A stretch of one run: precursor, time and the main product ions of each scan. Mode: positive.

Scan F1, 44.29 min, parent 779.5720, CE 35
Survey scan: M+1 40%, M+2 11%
295.047 5
382.750 5
405.251 3
480.840 5
491.404 12
567.605 4
617.571 100
627.313 3
657.455 4
659.486 3
669.391 4
672.119 3
697.022 4
707.171 4
725.569 7
727.583 4
743.458 23
761.250 29

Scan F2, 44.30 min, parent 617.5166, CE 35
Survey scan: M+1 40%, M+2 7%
317.297 3
335.386 5
337.282 7
339.379 8
417.358 4
477.383 3
491.368 6
505.485 8
507.511 6
515.337 4
519.460 11
525.484 23
533.431 9
543.416 21
547.443 6
561.482 6
581.585 4
599.450 100

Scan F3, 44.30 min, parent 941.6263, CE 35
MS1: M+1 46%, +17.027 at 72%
412.385 24
448.755 28
535.979 22
543.246 36
585.485 16
602.592 12
616.158 12
617.204 100
643.793 23
699.460 15
717.391 24
774.493 24
778.216 23
779.375 47
841.405 15
843.631 31
844.856 48
905.078 16

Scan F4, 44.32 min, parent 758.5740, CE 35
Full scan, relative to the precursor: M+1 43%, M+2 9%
379.464 32
445.262 40
465.104 19
469.410 18
478.371 63
480.416 20
494.301 32
496.236 44
498.316 35
502.399 100
520.274 28
575.352 59
576.033 22
616.561 26
617.558 18
672.686 20
674.010 20
699.445 25

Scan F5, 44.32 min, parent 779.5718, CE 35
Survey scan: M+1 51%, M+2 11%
337.218 7
350.712 30
397.364 6
407.160 7
490.555 72
491.409 19
567.302 5
613.704 5
615.758 7
617.502 100
661.376 6
681.631 8
688.222 5
725.534 21
730.656 7
735.424 8
743.551 24
761.326 30

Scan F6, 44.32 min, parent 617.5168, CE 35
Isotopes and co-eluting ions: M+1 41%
317.382 4
335.270 4
337.337 8
339.302 6
387.301 4
461.389 4
491.418 5
501.361 5
505.458 7
507.418 6
519.504 9
525.425 28
533.489 8
543.442 19
547.478 5
559.605 5
561.409 6
599.425 100

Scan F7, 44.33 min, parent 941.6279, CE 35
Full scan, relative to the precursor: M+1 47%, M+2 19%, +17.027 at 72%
296.073 32
317.117 46
336.070 27
337.900 20
356.297 26
360.158 24
617.466 22
618.497 59
661.224 28
713.354 27
715.577 23
743.488 60
779.113 100
809.866 28
859.850 68
873.087 18
901.422 48
923.446 37

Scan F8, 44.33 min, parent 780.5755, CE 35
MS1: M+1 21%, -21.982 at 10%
425.114 15
453.002 24
491.005 79
548.044 57
553.485 13
590.477 32
597.354 17
607.384 20
608.342 12
618.056 55
618.735 46
626.584 12
630.343 12
676.437 31
721.417 70
726.450 17
728.013 15
762.401 100

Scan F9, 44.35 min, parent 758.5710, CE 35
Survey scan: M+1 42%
292.957 8
443.795 27
445.450 33
465.277 21
478.458 100
494.531 7
496.483 56
498.414 13
502.517 74
520.440 29
535.304 28
575.484 19
601.390 7
615.406 12
617.386 18
658.910 5
721.470 5
743.173 16

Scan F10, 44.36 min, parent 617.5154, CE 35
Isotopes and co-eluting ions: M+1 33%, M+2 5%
261.235 3
317.230 3
335.308 4
337.328 8
339.332 7
345.335 3
403.385 3
491.416 6
505.416 9
507.443 5
515.472 3
519.493 9
525.489 24
533.511 8
543.406 18
547.409 4
561.558 6
599.446 100

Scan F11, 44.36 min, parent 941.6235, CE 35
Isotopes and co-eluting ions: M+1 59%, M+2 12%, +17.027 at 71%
395.956 28
547.546 28
599.525 54
617.187 40
624.756 46
660.362 24
664.238 34
690.614 51
749.545 41
758.379 40
779.216 48
817.028 26
819.243 100
845.465 49
861.303 86
871.851 76
897.797 82
923.742 52

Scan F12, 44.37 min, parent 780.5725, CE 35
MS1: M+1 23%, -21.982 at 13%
425.359 13
490.420 28
491.126 72
491.959 26
522.372 11
588.148 11
608.013 18
617.724 29
618.456 100
639.379 16
676.453 36
721.312 61
730.393 15
744.415 27
753.573 11
757.480 16
762.317 94
763.048 34

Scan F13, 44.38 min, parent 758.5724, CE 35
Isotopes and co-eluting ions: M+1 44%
424.502 5
478.551 9
496.378 86
502.451 100
535.316 9
573.557 10
575.732 4
596.489 11
617.162 24
678.481 12
697.246 3
734.577 14
740.431 8

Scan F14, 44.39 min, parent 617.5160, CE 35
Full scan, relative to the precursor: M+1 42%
261.221 4
335.330 5
337.327 9
339.266 8
373.392 4
403.357 4
491.422 6
505.473 10
507.505 5
515.533 5
519.405 7
525.462 24
533.468 8
543.506 18
547.294 4
561.464 7
581.501 6
599.408 100

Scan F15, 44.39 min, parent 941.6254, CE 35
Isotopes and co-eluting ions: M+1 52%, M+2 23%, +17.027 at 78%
329.368 42
407.330 35
446.283 28
511.897 70
585.436 24
626.201 40
680.252 34
681.368 36
689.030 74
728.885 23
777.809 100
779.284 66
795.142 42
810.575 25
821.005 85
859.724 79
905.519 49
923.322 93

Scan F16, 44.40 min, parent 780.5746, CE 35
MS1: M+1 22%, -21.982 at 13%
359.959 12
408.286 13
490.983 71
491.849 20
492.554 25
553.468 24
597.401 13
608.132 37
616.438 16
617.446 12
618.513 100
639.426 25
676.321 29
721.400 57
730.048 17
744.349 29
761.773 16
762.487 73

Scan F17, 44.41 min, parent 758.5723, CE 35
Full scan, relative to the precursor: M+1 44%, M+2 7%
254.149 5
319.322 5
337.079 4
460.319 14
465.459 4
478.328 63
479.432 4
480.300 6
496.294 40
502.265 100
504.432 17
520.324 10
522.275 6
535.465 6
607.965 10
615.940 17
617.444 9
740.752 4

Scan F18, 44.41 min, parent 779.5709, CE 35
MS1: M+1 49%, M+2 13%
321.263 5
350.056 8
351.082 5
406.913 12
490.699 88
491.429 26
498.796 16
567.489 5
617.545 100
627.741 6
671.578 7
697.529 9
707.389 7
725.016 6
725.855 4
743.283 14
746.341 6
761.426 67

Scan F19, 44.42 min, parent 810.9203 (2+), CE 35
666.066 13
679.804 32
680.471 27
722.547 11
728.117 5
736.558 100
737.392 10
788.029 20
788.960 4
793.095 6
793.834 5
994.459 5
1065.488 8
1164.451 20
1165.547 11
1166.495 3
1221.575 9
1222.545 5

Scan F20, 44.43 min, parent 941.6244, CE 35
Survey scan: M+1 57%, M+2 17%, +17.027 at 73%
333.913 22
345.134 26
410.433 19
475.312 17
618.604 18
641.648 100
650.616 29
677.215 47
689.499 55
711.272 16
761.452 28
777.747 29
779.359 30
832.171 30
860.300 26
895.191 27
901.071 30
923.515 35

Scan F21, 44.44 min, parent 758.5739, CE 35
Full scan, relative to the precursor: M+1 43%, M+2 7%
267.069 7
432.163 15
478.464 61
494.105 18
496.254 54
502.325 100
506.665 17
520.253 5
573.792 13
575.927 4
589.516 12
614.182 7
617.883 6
629.590 8
665.699 5

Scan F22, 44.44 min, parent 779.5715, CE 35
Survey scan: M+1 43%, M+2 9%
321.706 7
350.225 15
383.329 5
427.350 10
444.999 7
490.263 64
491.113 56
491.797 6
499.472 11
519.506 11
522.408 7
615.671 9
617.546 100
638.367 8
681.511 5
697.506 13
743.769 11
761.485 47

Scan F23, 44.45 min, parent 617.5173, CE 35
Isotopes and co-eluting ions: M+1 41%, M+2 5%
335.362 5
337.336 8
359.355 3
387.409 3
401.389 4
491.370 7
501.347 4
505.469 9
507.383 6
519.439 11
525.525 25
533.477 10
543.482 23
547.374 5
559.486 4
561.573 5
581.500 4
599.464 100

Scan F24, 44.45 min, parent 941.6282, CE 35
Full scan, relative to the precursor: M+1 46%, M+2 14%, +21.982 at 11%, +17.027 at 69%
371.261 10
421.264 10
439.316 12
512.978 14
541.327 13
542.298 10
599.443 17
616.381 28
617.341 11
719.670 12
778.831 38
779.432 100
802.213 25
810.387 22
860.021 42
872.415 15
923.253 10
924.125 8

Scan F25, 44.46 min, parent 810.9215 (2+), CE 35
666.066 14
679.860 27
680.506 22
722.619 13
727.604 4
736.559 100
737.437 7
788.148 18
793.245 8
793.944 3
801.822 3
994.321 4
1065.393 6
1066.437 3
1164.457 18
1165.477 10
1221.537 8
1222.604 5

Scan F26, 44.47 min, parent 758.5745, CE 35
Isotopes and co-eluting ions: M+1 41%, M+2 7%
310.206 6
349.219 6
363.199 8
478.401 40
496.316 100
498.870 6
502.264 92
519.872 8
575.439 14
576.597 8
599.408 3
604.683 4
671.782 9
704.487 2
744.696 12

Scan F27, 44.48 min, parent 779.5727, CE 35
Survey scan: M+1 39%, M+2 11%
311.183 9
319.384 7
321.138 7
350.907 39
491.350 40
519.402 17
564.735 10
580.402 6
617.498 100
622.452 8
698.699 7
725.848 8
735.650 7
743.533 21
749.451 6
756.100 6
760.691 8
761.504 37

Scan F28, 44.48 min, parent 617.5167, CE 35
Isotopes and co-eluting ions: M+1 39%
261.321 4
337.328 7
339.292 9
359.382 4
417.404 4
431.440 4
487.379 4
491.293 6
505.454 9
507.577 4
515.497 4
519.451 8
525.397 33
533.354 10
543.557 18
561.527 6
581.553 4
599.433 100

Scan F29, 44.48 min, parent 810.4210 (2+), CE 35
456.153 4
666.081 13
679.858 32
680.578 24
722.609 18
727.570 4
736.547 100
737.392 10
787.792 8
788.517 10
793.102 8
801.644 4
994.504 4
1065.451 9
1164.521 17
1165.506 11
1221.442 5
1222.496 5

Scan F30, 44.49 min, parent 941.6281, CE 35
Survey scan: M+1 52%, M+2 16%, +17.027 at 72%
413.321 40
437.234 16
446.509 21
496.392 21
504.394 28
570.318 50
616.347 52
617.257 100
729.320 29
777.611 64
779.319 99
834.337 41
860.523 18
877.477 28
879.257 21
895.392 18
905.374 27
923.533 28

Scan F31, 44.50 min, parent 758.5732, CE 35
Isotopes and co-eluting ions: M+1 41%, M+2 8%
295.130 22
311.014 12
322.265 7
351.151 33
465.224 30
478.490 94
496.324 100
502.388 67
515.430 55
568.381 50
575.414 30
633.469 21
684.491 5
696.250 19

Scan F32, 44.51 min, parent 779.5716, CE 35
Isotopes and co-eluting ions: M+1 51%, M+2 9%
225.254 5
319.191 4
348.320 4
490.468 100
491.398 24
501.320 8
567.643 3
614.397 5
617.581 64
660.924 4
683.307 4
697.292 15
701.344 3
707.624 5
725.313 3
743.475 9
760.379 7
761.562 19

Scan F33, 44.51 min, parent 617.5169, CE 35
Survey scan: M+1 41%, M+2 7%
275.266 4
289.337 4
335.296 6
337.332 6
339.355 5
373.453 5
431.362 4
491.304 6
505.437 9
507.321 8
519.339 11
525.514 28
533.573 9
543.466 20
559.452 4
561.573 7
581.548 5
599.480 100

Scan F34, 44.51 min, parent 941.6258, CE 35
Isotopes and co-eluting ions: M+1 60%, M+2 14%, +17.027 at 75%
274.988 27
391.180 27
455.478 21
471.105 39
533.424 43
543.437 28
617.376 80
643.079 21
660.508 20
661.244 20
715.399 49
718.293 35
765.514 39
778.315 62
779.229 100
811.007 34
859.330 66
872.355 56

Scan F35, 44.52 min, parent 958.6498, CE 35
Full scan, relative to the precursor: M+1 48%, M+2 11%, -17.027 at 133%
360.060 16
365.065 16
381.403 14
389.072 16
519.273 24
599.561 55
607.332 17
609.509 20
617.555 100
661.716 15
681.436 82
691.240 15
707.341 14
725.125 28
786.971 12
877.236 26
922.436 15
939.899 20

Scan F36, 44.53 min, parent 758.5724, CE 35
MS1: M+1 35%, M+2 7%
260.215 12
311.303 24
450.259 7
478.148 100
483.184 26
496.291 35
501.414 8
502.677 44
521.440 16
535.581 9
557.129 19
575.327 25
660.551 16
712.179 12
714.390 15
725.749 4

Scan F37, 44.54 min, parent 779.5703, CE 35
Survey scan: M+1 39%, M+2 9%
350.195 10
407.179 6
430.839 10
445.483 6
481.247 20
487.113 7
491.315 80
519.280 6
586.561 5
617.376 100
623.749 8
689.464 6
707.388 13
725.207 10
730.222 6
739.718 6
753.353 8
761.129 32

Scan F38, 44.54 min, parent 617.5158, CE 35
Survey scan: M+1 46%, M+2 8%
317.297 5
335.331 6
337.282 5
339.334 5
431.346 3
487.406 4
491.390 6
505.417 8
507.542 5
515.428 4
519.493 10
525.507 23
533.467 9
543.562 21
547.420 4
561.442 6
581.523 5
599.438 100

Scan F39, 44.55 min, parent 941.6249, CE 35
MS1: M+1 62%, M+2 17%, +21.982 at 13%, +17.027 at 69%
376.660 10
420.772 6
437.429 16
464.156 8
470.279 19
485.383 8
533.519 10
605.232 6
607.529 10
609.094 16
616.518 24
617.438 26
686.910 16
767.461 12
774.177 8
779.479 100
835.093 15
924.388 10

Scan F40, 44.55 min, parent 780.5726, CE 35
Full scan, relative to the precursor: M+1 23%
313.349 16
407.462 19
491.536 97
523.389 15
553.539 19
590.245 28
597.439 16
608.308 69
616.493 29
618.489 100
639.207 53
697.319 55
708.597 16
721.354 43
730.253 33
744.248 26
761.677 18
762.294 88

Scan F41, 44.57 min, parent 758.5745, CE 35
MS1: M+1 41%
262.016 21
320.341 7
337.322 7
360.082 12
419.194 9
423.392 15
478.582 14
479.328 21
496.299 57
502.376 100
520.309 45
595.824 33
617.565 51
618.460 22
690.251 7
721.601 4
739.720 15
740.374 8

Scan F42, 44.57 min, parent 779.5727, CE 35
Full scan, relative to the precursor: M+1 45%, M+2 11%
417.413 6
485.070 6
490.246 38
491.093 100
491.978 7
506.428 3
515.738 3
517.018 4
597.231 6
615.489 5
617.575 41
629.500 4
697.185 5
707.994 4
725.404 9
743.215 6
743.817 6
761.429 19

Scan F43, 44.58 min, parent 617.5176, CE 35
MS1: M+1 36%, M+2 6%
317.378 3
335.383 5
337.216 7
339.318 8
359.445 4
373.352 5
417.463 3
501.350 4
505.455 12
507.484 5
519.496 8
525.482 26
533.397 5
543.494 24
547.409 3
561.414 5
581.451 4
599.404 100

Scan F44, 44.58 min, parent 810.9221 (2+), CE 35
665.789 10
666.478 7
680.042 51
680.999 4
722.626 13
727.588 4
736.577 100
737.439 8
787.789 11
788.568 10
793.222 10
994.404 4
1065.428 8
1066.466 4
1164.511 16
1165.531 9
1221.490 6
1222.508 4

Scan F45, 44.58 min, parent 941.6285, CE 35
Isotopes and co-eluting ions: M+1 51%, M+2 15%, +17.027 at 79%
326.187 40
337.228 17
419.449 18
463.201 16
569.403 17
570.382 14
593.245 15
616.249 14
617.298 91
625.643 32
661.808 36
664.745 25
760.581 49
777.721 20
778.582 17
779.254 100
847.626 16
922.298 17

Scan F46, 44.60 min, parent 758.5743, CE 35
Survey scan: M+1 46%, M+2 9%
281.202 11
422.240 9
478.382 20
496.380 72
502.375 100
520.535 8
573.627 2
575.197 3
575.813 6
617.488 44
728.132 2
740.514 8

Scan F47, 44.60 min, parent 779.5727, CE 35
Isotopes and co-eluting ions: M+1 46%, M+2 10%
267.330 6
378.371 7
491.389 23
519.305 16
555.564 6
615.677 5
617.566 100
638.172 27
676.398 8
681.386 10
683.664 11
697.240 8
719.705 5
725.481 11
743.463 42
745.171 11
761.284 32
763.757 8

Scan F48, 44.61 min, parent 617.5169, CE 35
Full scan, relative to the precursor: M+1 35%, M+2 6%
335.346 4
337.326 7
339.307 6
345.374 4
359.300 3
431.376 3
491.338 4
501.435 4
505.447 11
507.400 6
519.508 9
525.538 28
533.354 10
543.512 19
547.428 5
561.507 8
581.377 6
599.466 100

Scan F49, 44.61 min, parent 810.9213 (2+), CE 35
666.032 15
680.124 55
722.425 5
723.088 6
727.644 4
736.539 100
737.480 15
787.786 7
788.433 14
793.026 7
793.943 5
801.659 3
994.310 4
1065.477 9
1164.553 15
1165.565 9
1221.464 8
1222.547 5

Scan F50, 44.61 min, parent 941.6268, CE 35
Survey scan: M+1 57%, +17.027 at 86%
397.237 12
456.467 16
458.356 11
471.556 100
516.105 28
599.124 27
617.456 74
621.554 40
659.106 28
661.292 25
758.340 31
778.847 78
779.479 90
810.753 16
847.719 19
860.089 14
881.036 9
923.524 31

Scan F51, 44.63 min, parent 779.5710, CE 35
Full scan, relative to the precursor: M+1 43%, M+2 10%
337.144 6
479.360 3
490.587 100
491.294 15
501.362 2
533.518 3
584.246 2
597.603 3
617.454 34
659.694 2
697.465 5
725.709 3
761.480 15

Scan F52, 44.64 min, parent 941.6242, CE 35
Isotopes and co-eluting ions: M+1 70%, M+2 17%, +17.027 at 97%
385.284 16
425.220 10
455.029 11
617.598 30
643.661 16
646.174 33
650.082 20
664.460 14
683.029 11
685.427 7
695.595 31
704.023 8
718.231 12
779.184 100
779.943 21
831.699 37
892.934 8
923.421 66

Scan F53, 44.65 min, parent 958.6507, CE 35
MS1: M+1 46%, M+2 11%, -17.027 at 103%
319.335 15
419.430 8
423.206 14
443.224 8
486.214 11
570.742 9
584.257 12
599.627 21
617.612 100
618.741 14
620.510 9
681.525 47
715.187 12
717.338 9
863.698 6
877.631 17
900.003 11
912.623 9

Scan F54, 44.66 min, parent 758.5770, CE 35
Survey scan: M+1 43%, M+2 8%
281.157 3
337.260 14
394.785 19
429.064 6
478.382 100
482.316 10
496.374 68
502.374 71
520.295 15
560.463 12
575.339 10
617.369 30
725.452 10
739.625 4

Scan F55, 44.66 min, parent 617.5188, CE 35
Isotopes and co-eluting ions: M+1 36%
331.309 3
335.322 4
337.393 5
339.405 7
359.423 4
487.353 4
491.396 6
505.488 9
507.476 6
519.490 10
525.565 22
533.375 9
543.466 19
547.443 5
559.438 4
561.427 6
581.464 6
599.425 100

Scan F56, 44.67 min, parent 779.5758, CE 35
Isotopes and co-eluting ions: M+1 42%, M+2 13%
319.221 9
350.814 6
490.540 100
491.419 29
501.259 7
547.217 3
567.774 6
617.501 38
625.440 3
657.398 3
659.456 4
683.361 3
697.466 3
701.187 5
707.611 9
743.326 9
760.977 9
761.651 4

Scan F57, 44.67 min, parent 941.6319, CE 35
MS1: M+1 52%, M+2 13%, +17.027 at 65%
342.412 7
366.377 8
437.174 7
470.831 20
479.215 7
509.243 7
616.249 19
617.406 100
646.485 10
661.441 7
663.915 8
681.496 11
778.255 10
779.223 57
841.576 7
918.672 12
923.406 18
924.400 10

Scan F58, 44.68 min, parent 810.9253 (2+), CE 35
665.758 7
666.433 6
680.069 45
680.932 4
722.578 11
727.669 4
736.570 100
737.422 12
787.775 8
788.498 11
793.153 6
794.065 4
994.457 4
1065.419 9
1066.431 5
1164.521 17
1165.530 10
1221.750 6

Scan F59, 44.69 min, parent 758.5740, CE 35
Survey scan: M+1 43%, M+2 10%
355.365 11
359.976 12
422.022 10
478.506 60
492.463 10
494.332 28
496.441 100
501.986 20
519.462 11
560.030 48
573.651 5
575.391 7
615.306 13
616.543 4
617.248 19
654.583 10
740.420 6
741.125 13

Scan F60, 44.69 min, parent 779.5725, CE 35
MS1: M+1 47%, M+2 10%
269.297 7
350.289 23
350.940 11
373.381 17
400.158 7
491.310 44
497.609 6
501.180 9
516.322 6
529.940 7
599.559 14
616.904 19
617.631 100
638.456 5
725.382 5
743.356 21
761.475 51
762.286 8

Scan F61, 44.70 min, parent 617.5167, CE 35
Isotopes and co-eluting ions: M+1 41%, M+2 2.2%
317.362 4
335.174 5
337.364 6
339.367 6
359.254 4
373.399 3
417.279 3
477.429 3
491.366 5
505.511 9
507.487 5
519.450 9
525.531 24
533.509 9
543.452 18
561.372 6
581.542 3
599.426 100

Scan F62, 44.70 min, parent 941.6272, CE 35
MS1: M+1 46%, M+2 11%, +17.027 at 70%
365.386 19
410.326 19
430.996 20
558.119 25
574.755 27
609.491 37
616.617 22
617.344 100
629.628 18
661.252 40
778.782 41
779.426 88
780.218 20
797.337 17
811.407 23
905.172 43
923.518 31
924.276 60

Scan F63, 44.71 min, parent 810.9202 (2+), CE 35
666.201 26
680.028 84
680.802 15
722.448 14
723.271 9
727.612 9
736.309 98
736.962 100
788.102 35
793.267 23
793.884 9
801.693 8
994.510 8
1065.408 16
1066.504 8
1164.490 34
1165.418 17
1221.593 15

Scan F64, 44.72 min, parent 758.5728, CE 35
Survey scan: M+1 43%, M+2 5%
306.310 11
323.169 5
436.350 10
496.298 41
500.584 14
502.415 100
520.199 9
533.256 7
575.227 5
704.500 8
740.339 16

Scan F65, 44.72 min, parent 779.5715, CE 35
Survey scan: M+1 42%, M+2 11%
232.813 5
350.997 42
455.305 7
491.359 71
499.298 10
558.843 12
617.331 100
618.299 7
629.680 9
638.325 10
650.945 9
659.235 6
675.279 5
697.274 9
725.591 8
743.468 5
760.787 34
761.563 38

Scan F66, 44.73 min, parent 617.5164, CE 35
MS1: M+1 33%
261.308 3
317.366 3
337.314 9
339.297 6
387.454 4
491.400 6
501.376 4
505.478 8
507.391 5
519.403 10
525.506 28
533.562 7
543.488 19
547.449 4
559.484 4
561.485 6
581.581 5
599.428 100

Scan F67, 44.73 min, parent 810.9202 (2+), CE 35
666.008 14
680.059 50
680.901 7
722.566 10
727.644 4
736.627 100
788.094 16
789.048 2
792.698 4
793.631 6
994.397 4
1065.467 6
1066.377 3
1164.500 12
1165.520 8
1166.530 2
1221.509 8
1222.421 2

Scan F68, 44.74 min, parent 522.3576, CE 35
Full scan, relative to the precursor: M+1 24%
184.094 40
504.320 100

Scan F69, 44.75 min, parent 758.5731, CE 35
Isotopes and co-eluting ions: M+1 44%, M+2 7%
341.710 37
478.509 32
479.185 17
496.328 35
502.364 100
562.245 12
575.382 13
617.646 29
646.733 5
700.077 9
701.495 13
708.894 8
715.328 3

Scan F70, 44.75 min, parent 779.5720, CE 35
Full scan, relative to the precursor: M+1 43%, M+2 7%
350.169 14
351.083 8
456.554 3
490.567 100
491.406 27
501.484 6
547.349 5
616.252 5
617.496 41
638.394 5
647.384 3
659.672 5
661.575 4
697.648 5
725.567 6
743.629 5
756.738 3
761.329 20

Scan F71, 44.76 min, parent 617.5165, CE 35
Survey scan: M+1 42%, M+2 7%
317.286 5
335.401 5
337.374 7
339.212 7
359.403 4
387.370 4
417.413 4
445.537 4
491.421 7
505.327 8
507.473 6
519.503 11
525.428 25
533.550 11
543.518 18
561.451 10
581.487 5
599.443 100

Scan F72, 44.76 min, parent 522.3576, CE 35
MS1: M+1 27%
184.164 36
504.355 100

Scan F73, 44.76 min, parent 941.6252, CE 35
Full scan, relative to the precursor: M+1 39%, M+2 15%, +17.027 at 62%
312.979 37
370.106 29
452.019 25
496.405 59
555.149 20
570.311 43
616.357 32
617.202 36
647.617 38
661.557 100
671.200 33
759.401 26
778.237 34
779.261 79
834.250 17
905.457 50
923.417 23
924.514 41

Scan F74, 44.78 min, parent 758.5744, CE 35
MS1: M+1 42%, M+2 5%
410.085 6
411.425 10
422.464 17
437.017 43
478.386 100
481.179 6
496.416 13
502.355 40
503.098 6
519.405 17
520.401 15
521.766 8
575.576 7
617.732 7
660.128 13
686.478 29
722.171 8
727.473 9

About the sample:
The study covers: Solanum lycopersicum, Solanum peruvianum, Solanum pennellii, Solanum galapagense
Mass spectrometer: LTQ-FT (Thermo Fisher Scientific)
This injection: organism: Solanum pimpinellifolium; tissue: fruit; cultivar: LA1589
Title: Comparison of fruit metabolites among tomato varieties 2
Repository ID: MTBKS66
